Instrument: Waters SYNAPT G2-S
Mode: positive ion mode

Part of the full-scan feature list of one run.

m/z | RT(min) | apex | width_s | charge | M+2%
829.713 | 14.90 | 7.9e2 | 35 | - | -
692.591 | 14.91 | 8.1e2 | 32 | - | -
824.759 | 14.93 | 1.0e3 | 17 | - | -
339.368 | 14.95 | 6.1e2 | 20 | - | -
209.169 | 14.95 | 6.1e2 | 29 | - | -
578.651 | 14.97 | 6.8e2 | 20 | - | -
222.071 | 14.98 | 7.2e2 | 49 | - | -
330.093 | 15.00 | 7.6e2 | 25 | - | -
316.083 | 15.00 | 7.2e2 | 26 | - | -
817.658 | 15.05 | 6.3e2 | 11 | - | -
333.053 | 15.10 | 6.7e2 | 16 | - | -
149.024 | 15.13 | 2.3e3 | 60 | - | -
275.091 | 15.13 | 8.8e2 | 18 | - | -
336.144 | 15.15 | 7.8e2 | 5 | - | -
528.505 | 15.15 | 7.5e2 | 31 | - | -
393.242 | 15.15 | 6.6e2 | 33 | - | -
127.073 | 15.17 | 1.1e3 | 79 | - | -
332.056 | 15.17 | 6.5e2 | 36 | - | -
313.155 | 15.17 | 6.3e2 | 26 | - | -
338.157 | 15.20 | 7.1e2 | 15 | - | -
389.394 | 15.20 | 6.2e2 | 5 | - | -
538.155 | 15.22 | 1.5e3 | 47 | - | -
132.100 | 15.22 | 8.5e2 | 119 | - | -
519.130 | 15.22 | 7.2e2 | 24 | 1 | -
366.406 | 15.23 | 6.4e2 | 7 | - | -
221.082 | 15.27 | 8.9e2 | 30 | - | -
210.070 | 15.30 | 6.3e2 | 81 | - | -
194.076 | 15.32 | 2.3e3 | 136 | - | -
814.591 | 15.32 | 6.3e2 | 14 | - | -
266.115 | 15.37 | 1.8e3 | 121 | - | -
792.659 | 15.37 | 8.7e2 | 39 | - | -
799.235 | 15.37 | 7.3e2 | 53 | - | -
224.087 | 15.38 | 1.1e3 | 60 | - | -
171.147 | 15.47 | 6.1e2 | 59 | - | -
763.207 | 15.49 | 1.3e3 | 75 | - | -
279.089 | 15.59 | 1.1e3 | 164 | - | -
512.407 | 15.62 | 6.1e2 | 12 | - | -
209.150 | 15.65 | 1.5e3 | 79 | - | -
346.126 | 15.65 | 1.0e3 | 68 | - | -
460.471 | 15.65 | 9.2e2 | 21 | - | -
363.368 | 15.65 | 6.3e2 | 13 | - | -
334.132 | 15.67 | 2.6e3 | 132 | - | -
226.177 | 15.67 | 2.4e3 | 119 | 1 | -
285.330 | 15.67 | 1.7e3 | 29 | - | -
316.083 | 15.67 | 6.8e2 | 38 | - | -
536.157 | 15.69 | 4.3e3 | 235 | - | -
230.244 | 15.69 | 1.3e3 | 38 | - | -
265.112 | 15.70 | 1.2e4 | 132 | - | -
516.530 | 15.70 | 1.0e3 | 11 | - | -
348.320 | 15.70 | 8.0e2 | 57 | - | -
278.097 | 15.72 | 1.6e3 | 123 | - | -
310.197 | 15.72 | 6.6e2 | 22 | - | -
150.110 | 15.74 | 2.6e3 | 204 | - | -
361.065 | 15.74 | 8.9e2 | 7 | - | -
155.068 | 15.74 | 7.7e2 | 36 | - | -
344.108 | 15.74 | 7.6e2 | 27 | - | -
799.236 | 15.74 | 6.2e2 | 13 | - | -
324.143 | 15.75 | 8.0e2 | 28 | - | -
154.084 | 15.75 | 7.7e2 | 59 | - | -
310.163 | 15.75 | 6.7e2 | 18 | - | -
329.098 | 15.77 | 7.9e2 | 7 | - | -
318.072 | 15.77 | 7.7e2 | 49 | - | -
333.054 | 15.77 | 7.2e2 | 32 | - | -
335.336 | 15.77 | 6.6e2 | 36 | - | -
185.078 | 15.79 | 9.5e2 | 23 | - | -
335.135 | 15.79 | 6.9e2 | 18 | - | -
281.086 | 15.81 | 1.2e4 | 183 | - | -
226.104 | 15.81 | 2.6e3 | 146 | - | -
401.210 | 15.82 | 1.1e3 | 61 | - | -
516.533 | 15.82 | 1.1e3 | 55 | - | -
528.505 | 15.84 | 8.4e2 | 115 | - | -
539.154 | 15.86 | 8.0e2 | 16 | - | -
280.113 | 15.86 | 6.8e2 | 28 | - | -
570.589 | 15.89 | 9.7e2 | 30 | - | -
429.087 | 15.89 | 7.1e2 | 11 | - | -
282.089 | 15.92 | 1.8e3 | 151 | - | -
373.066 | 15.92 | 6.6e2 | 24 | - | -
614.164 | 15.92 | 6.5e2 | 9 | - | -
338.157 | 15.94 | 7.1e2 | 25 | - | -
312.151 | 16.13 | 2.6e3 | 144 | - | -
282.048 | 16.13 | 9.6e2 | 62 | - | -
346.067 | 16.15 | 1.4e3 | 86 | - | -
706.121 | 16.15 | 7.5e2 | 67 | - | -
283.087 | 16.17 | 9.8e2 | 9 | - | -
800.235 | 16.17 | 6.7e2 | 28 | - | -
163.073 | 16.22 | 7.3e2 | 77 | - | -
519.131 | 16.22 | 6.3e2 | 61 | - | -
366.404 | 16.24 | 6.2e2 | 77 | - | -
336.148 | 16.29 | 1.0e3 | 40 | - | -
331.056 | 16.33 | 2.3e3 | 144 | - | -
269.299 | 16.33 | 1.2e3 | 44 | - | -
402.403 | 16.33 | 1.0e3 | 70 | - | -
258.275 | 16.33 | 7.9e2 | 59 | - | -
303.061 | 16.34 | 1.1e3 | 69 | - | -
570.592 | 16.34 | 7.3e2 | 9 | - | -
169.131 | 16.36 | 1.1e3 | 89 | - | -
376.352 | 16.36 | 6.3e2 | 27 | 1 | -
283.084 | 16.38 | 1.4e3 | 131 | - | -
689.189 | 16.38 | 1.0e3 | 79 | 1 | -
404.090 | 16.38 | 6.9e2 | 12 | - | -
